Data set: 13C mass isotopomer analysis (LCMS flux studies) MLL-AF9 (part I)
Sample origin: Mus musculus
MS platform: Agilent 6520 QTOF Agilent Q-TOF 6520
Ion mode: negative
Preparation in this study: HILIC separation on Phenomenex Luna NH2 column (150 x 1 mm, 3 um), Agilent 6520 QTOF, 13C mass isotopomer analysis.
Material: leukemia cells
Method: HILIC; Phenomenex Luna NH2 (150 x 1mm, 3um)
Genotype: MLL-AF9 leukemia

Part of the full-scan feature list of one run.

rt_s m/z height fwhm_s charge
538 406.157 1.8e3 126 -
539 172.061 2.4e3 52 -
539 790.557 1.4e3 24 -
540 811.524 3.4e3 147 -
540 510.316 1.9e3 13 1
540 546.281 1.6e3 16 -
540 544.268 1.3e3 14 -
540 130.992 1.3e3 39 -
541 762.547 2.5e3 7 -
541 822.564 2.0e3 100 -
541 160.061 1.9e3 66 -
542 171.038 1.4e3 33 -
542 225.086 1.3e3 51 -
543 806.561 4.4e3 141 -
543 327.031 4.1e3 180 -
543 538.314 2.4e3 18 -
543 311.168 1.3e3 100 -
544 889.588 2.5e3 38 -
544 515.151 2.1e3 144 -
544 261.053 1.6e3 11 -
545 838.530 4.3e3 38 -
545 660.571 1.6e3 15 -
545 289.060 1.5e3 19 -
545 820.571 1.3e3 15 -
545 515.278 1.3e3 69 -
546 522.282 3.8e3 18 -
546 522.109 2.6e3 152 -
546 244.133 1.5e3 20 -
547 803.589 4.3e3 96 -
547 465.149 2.9e3 7 -
547 502.100 2.2e3 203 -
548 781.549 4.0e3 133 -
548 701.510 2.7e3 88 -
549 838.527 4.4e3 25 -
549 805.567 4.1e3 175 -
549 846.653 3.4e3 137 -
550 785.516 3.4e3 90 -
550 631.507 1.8e3 94 1
550 248.046 1.3e3 12 -
551 599.232 1.5e3 53 1
551 401.047 1.3e3 17 -
552 673.480 4.9e3 91 -
552 329.094 1.4e3 17 -
552 302.054 1.3e3 18 -
552 215.033 1.3e3 36 -
552 844.570 1.3e3 69 -
553 821.567 2.9e3 22 1
553 659.540 2.2e3 24 -
553 699.494 1.8e3 90 -
553 232.923 1.5e3 32 -
553 322.079 1.5e3 24 -
554 520.268 2.7e3 16 -
554 212.023 2.4e3 37 -
554 217.007 2.1e3 11 -
554 829.602 2.1e3 51 -
554 702.525 1.7e3 32 -
555 648.468 3.6e3 87 -
555 675.490 2.9e3 97 -
555 208.935 1.9e3 30 -
555 763.554 1.8e3 23 -
555 388.128 1.6e3 50 -
555 126.019 1.5e3 40 -
556 368.245 1.8e3 173 -
556 248.042 1.5e3 33 -
556 466.145 1.4e3 12 -
557 285.098 2.7e3 100 -
557 674.484 2.5e3 94 -
557 199.071 1.9e3 12 -
557 391.286 1.6e3 91 -
557 872.575 1.4e3 15 -
558 847.644 3.9e3 169 1
558 633.490 2.3e3 91 -
559 695.174 2.2e3 232 -
560 207.068 2.8e3 111 -
560 203.102 2.0e3 46 -
560 581.075 2.0e3 98 1
560 261.057 1.8e3 25 -
561 805.986 5.9e3 4 -
562 889.593 1.7e3 19 1
562 801.563 1.6e3 93 -
562 998.479 1.3e3 73 -
563 229.082 1.2e3 33 -
564 773.533 1.6e3 42 -
567 129.090 1.6e3 10 -
567 126.018 1.4e3 18 -
568 503.096 2.5e3 202 1
568 849.644 2.0e3 14 -
568 322.080 1.7e3 14 -
569 807.562 2.1e3 131 -
569 172.064 1.7e3 14 -
569 230.113 1.6e3 62 -
569 330.079 1.5e3 20 -
569 517.147 1.2e3 125 -
570 193.048 1.6e3 10 -
570 696.178 1.3e3 122 -
571 501.098 4.9e3 179 -
571 423.090 1.5e3 12 -
571 291.097 1.3e3 32 -
572 70.030 2.6e3 20 -
572 443.236 2.0e3 11 -
573 146.046 6.0e3 58 -
573 199.072 1.8e3 20 -
573 134.060 1.7e3 20 -
574 189.005 2.8e3 20 -
574 676.492 1.6e3 40 -
574 580.079 1.6e3 142 -
574 782.555 1.4e3 12 -
575 130.045 2.8e3 50 -
575 330.085 1.4e3 6 -
576 217.005 2.8e3 6 -
576 868.408 2.6e3 74 -
576 95.025 2.3e3 24 -
576 821.560 2.0e3 8 -
577 445.131 2.0e3 66 -
577 322.077 1.7e3 13 -
578 178.050 4.0e3 49 -
578 133.051 1.4e3 40 -
579 351.113 1.7e3 19 -
580 822.573 1.6e3 20 -
580 300.038 1.2e3 69 -
581 747.515 5.0e3 150 -
581 688.492 4.0e3 148 -
581 215.033 1.9e3 25 -
581 889.602 1.7e3 9 -
581 391.287 1.7e3 131 -
581 329.091 1.5e3 26 -
582 164.038 3.2e3 39 1
582 289.063 1.7e3 15 -
584 217.008 2.5e3 9 -
584 874.374 1.6e3 72 -
585 344.145 2.4e3 59 -
586 678.473 2.1e3 89 -
586 763.563 1.8e3 30 -
586 316.063 1.7e3 84 -
586 868.565 1.4e3 101 -
587 261.058 2.2e3 38 -
587 515.274 1.2e3 60 -
588 773.526 1.6e3 84 1
589 840.406 2.6e3 61 -
589 143.106 2.3e3 75 -
589 256.058 2.2e3 13 -
589 767.554 1.4e3 17 -
589 509.223 1.3e3 55 -
590 821.578 2.2e3 17 -
590 176.051 1.7e3 54 -
591 829.608 1.6e3 55 -
592 772.523 2.6e3 120 -
592 849.647 1.9e3 63 1
592 171.137 1.7e3 198 -
592 225.085 1.3e3 29 -
593 765.542 4.4e3 140 -
593 189.088 1.6e3 17 -
593 192.955 1.3e3 9 -
594 129.089 1.3e3 14 -
595 793.548 1.3e3 37 -
596 766.537 2.4e3 51 -
597 332.068 2.9e3 6 -
597 748.521 2.1e3 148 -
597 261.054 2.1e3 13 -
597 134.055 1.4e3 10 -
597 333.105 1.3e3 8 -
599 465.145 3.2e3 44 -
599 369.240 2.8e3 189 -
599 649.471 1.5e3 93 -
599 237.087 1.5e3 36 -
599 176.054 1.4e3 8 -
599 372.136 1.2e3 24 -
600 331.110 2.6e3 12 -
600 889.594 1.4e3 42 -
600 869.413 1.3e3 75 -
601 162.041 1.7e3 18 -
601 822.565 1.6e3 5 -
602 283.067 4.9e3 23 1
602 193.040 2.3e3 61 -
602 171.076 1.4e3 19 -
604 767.555 1.4e3 38 -
604 235.180 1.3e3 78 -
605 274.050 3.8e3 97 -
605 645.449 2.5e3 96 -
605 619.434 2.3e3 93 -
605 306.074 1.5e3 15 -
606 579.077 3.2e3 153 -
606 185.056 2.2e3 56 -
606 189.085 1.8e3 54 -
606 289.059 1.4e3 13 -
606 194.031 1.4e3 48 -
607 744.552 3.7e3 137 1
607 465.143 2.9e3 11 -
607 599.241 1.2e3 28 -
608 326.035 2.4e3 165 -
608 821.575 2.2e3 26 -
608 288.067 1.9e3 59 -
608 659.518 1.7e3 13 -
608 445.136 1.6e3 6 -
609 347.089 2.3e3 95 -
609 276.051 1.5e3 46 -
609 716.517 1.3e3 72 -
610 577.496 6.0e3 106 1
610 272.006 5.6e3 18 -
610 140.011 5.2e3 20 -
610 329.093 2.4e3 47 -
610 152.995 1.6e3 33 -
610 523.110 1.4e3 43 -
612 210.999 2.7e3 21 -
612 423.093 1.8e3 44 -
612 195.031 1.4e3 48 -
613 332.062 5.8e3 37 -
613 111.012 3.0e3 23 -
613 276.047 1.8e3 28 -
613 723.510 1.7e3 94 -
613 289.064 1.6e3 10 -
613 390.129 1.6e3 33 -
613 423.098 1.6e3 11 -
614 160.841 1.4e3 66 -
614 216.052 1.4e3 11 -
615 762.562 3.4e3 90 -
615 261.055 2.3e3 77 -
615 389.121 1.6e3 111 -
615 296.007 1.5e3 21 -
616 263.075 5.0e3 45 -
616 345.090 4.6e3 107 -
616 388.131 3.0e3 60 -
616 689.495 2.1e3 125 -
616 317.094 1.9e3 52 -
616 372.137 1.3e3 22 -
616 401.048 1.2e3 7 -
617 741.524 1.7e3 103 -
617 797.541 1.6e3 57 -
617 390.129 1.5e3 29 -
618 775.902 3.7e3 30 1
618 334.059 2.2e3 29 -
618 188.075 1.3e3 57 -
619 517.149 1.3e3 40 -
620 383.113 4.5e3 25 -
620 331.104 3.3e3 67 -
620 151.059 1.9e3 42 -
620 333.095 1.6e3 16 -
620 304.064 1.4e3 13 -
620 281.114 1.2e3 49 -
621 288.070 1.6e3 10 -
621 372.132 1.3e3 14 -
622 776.405 3.3e3 32 2
622 330.078 2.2e3 7 -
622 445.131 1.8e3 45 -
622 742.218 1.3e3 32 -
623 740.519 4.3e3 115 -
623 143.106 2.1e3 63 -
623 306.074 1.5e3 21 -
623 523.107 1.3e3 29 -
624 722.512 2.9e3 247 -
624 792.555 2.6e3 56 1
624 770.531 2.2e3 75 -
624 401.043 1.3e3 41 -
625 389.125 1.4e3 16 -
627 329.092 2.5e3 28 -
627 161.840 1.8e3 38 -
628 256.089 4.3e3 38 -
628 465.146 2.7e3 26 -
628 115.076 2.1e3 236 -
628 242.078 2.0e3 20 -
628 288.065 1.5e3 14 -
630 878.447 1.6e3 27 -
631 215.056 1.5e3 4 -
631 797.530 1.5e3 42 -
631 195.033 1.4e3 30 -
631 793.574 1.4e3 39 -
631 289.066 1.3e3 16 -
632 210.931 3.5e3 54 -
632 205.078 1.3e3 27 -
633 356.993 1.7e3 46 -
634 796.538 3.6e3 90 -
634 214.913 1.4e3 49 -
634 367.048 1.4e3 30 -
634 205.082 1.2e3 15 -
635 396.141 1.7e3 22 -
635 522.110 1.6e3 45 1
635 432.117 1.2e3 17 -
635 304.066 1.2e3 33 -
636 336.897 2.5e3 37 -
636 288.908 2.2e3 36 -
636 445.138 1.3e3 9 -
637 234.922 2.0e3 23 -
639 286.910 4.1e3 40 -
639 233.923 2.0e3 40 -
639 136.935 1.4e3 59 -
641 192.957 1.6e3 37 -
642 307.113 2.1e3 38 1
644 292.891 1.3e3 21 -
646 806.549 1.4e3 12 -
646 598.540 1.4e3 45 -
647 285.098 1.6e3 25 -
647 208.844 1.2e3 8 -
654 313.910 1.3e3 30 -
656 329.921 2.3e3 148 -
658 152.883 4.8e3 50 -
658 558.592 1.6e3 37 -
659 329.090 1.4e3 10 -
660 272.794 3.4e3 44 -
660 212.838 1.6e3 48 -
661 758.418 2.7e3 26 2
661 142.020 2.4e3 47 -
661 446.670 2.3e3 34 -
661 386.714 1.6e3 37 -
662 154.879 1.9e3 49 -
663 442.675 3.0e3 37 -
663 330.753 1.4e3 40 -
663 506.624 1.3e3 28 -
663 564.584 1.3e3 33 -
664 444.673 3.5e3 38 -
664 757.914 3.4e3 24 1
664 324.761 2.1e3 35 -
664 331.104 1.4e3 18 -
664 195.811 1.4e3 6 -
665 94.924 5.6e3 49 -
665 150.885 4.3e3 48 -
665 326.758 3.6e3 41 -
666 560.589 2.6e3 34 -
666 504.628 2.3e3 33 -
666 223.020 2.1e3 45 -
666 562.586 2.0e3 33 -
666 384.717 1.8e3 40 -
667 328.755 3.2e3 41 -
667 118.969 2.4e3 47 -
667 804.566 1.7e3 10 -
668 775.904 4.4e3 27 2
669 276.933 2.6e3 13 -
669 195.045 2.1e3 6 -
669 299.008 1.5e3 54 -
669 246.050 1.4e3 17 -
670 500.633 2.3e3 37 -
670 208.844 2.2e3 50 -
670 134.893 2.1e3 49 -
670 859.455 1.4e3 25 2
670 820.581 1.3e3 118 -
671 877.444 2.9e3 26 2
671 502.631 2.8e3 34 -
672 305.022 2.0e3 42 -
673 618.234 1.6e3 60 -
674 210.841 2.7e3 47 -
674 239.003 2.0e3 76 -
674 804.556 1.4e3 12 -
676 286.909 1.6e3 7 -
677 878.448 2.1e3 25 -
680 796.529 2.6e3 9 -
680 285.098 1.6e3 84 -
680 804.545 1.4e3 9 -
681 195.048 2.9e3 35 -
681 878.946 1.3e3 42 -
684 331.101 1.2e3 12 -
685 334.124 1.7e3 16 -
689 380.255 1.8e3 13 -
692 618.230 2.0e3 14 -
695 131.045 1.9e3 20 -
696 854.499 1.6e3 84 -
697 793.576 1.4e3 103 -
700 210.842 1.3e3 12 -
701 792.572 2.8e3 158 -
701 852.505 1.9e3 131 1
701 804.556 1.6e3 28 -
701 310.903 1.5e3 7 -
703 818.590 4.9e3 180 -
703 331.105 1.6e3 12 -
704 257.923 5.5e3 152 -
704 465.159 1.9e3 12 -
704 214.914 1.6e3 11 -
705 161.055 2.8e3 12 -
706 276.931 3.5e3 146 -
706 289.061 1.4e3 13 -
706 222.044 1.4e3 10 -
707 119.035 4.9e3 19 -
707 332.915 3.9e3 145 -
707 705.994 3.1e3 7 -
707 202.083 1.5e3 10 -
707 188.067 1.4e3 9 -
707 347.089 1.2e3 16 -
708 551.644 1.4e3 13 -
708 257.818 1.2e3 92 -
709 267.071 2.5e3 11 -
709 271.098 1.3e3 23 -
710 210.969 1.7e3 6 -
710 579.078 1.6e3 88 -
711 165.039 4.5e3 10 -
711 194.955 1.3e3 30 -
712 210.930 3.6e3 10 -
712 303.001 3.5e3 8 -
712 345.091 2.7e3 11 -
712 1066.324 1.8e3 17 1
712 426.995 1.6e3 8 -
713 171.005 2.6e3 8 -
713 349.016 1.7e3 7 -
713 152.995 1.5e3 8 -
714 191.066 5.0e3 9 -
714 232.093 2.2e3 7 -
714 550.644 1.4e3 15 2
716 465.150 2.1e3 61 -
716 259.104 1.5e3 4 -
717 233.077 3.4e3 9 -
717 218.077 1.7e3 11 -
718 233.923 3.9e3 86 -
718 647.463 1.3e3 93 -
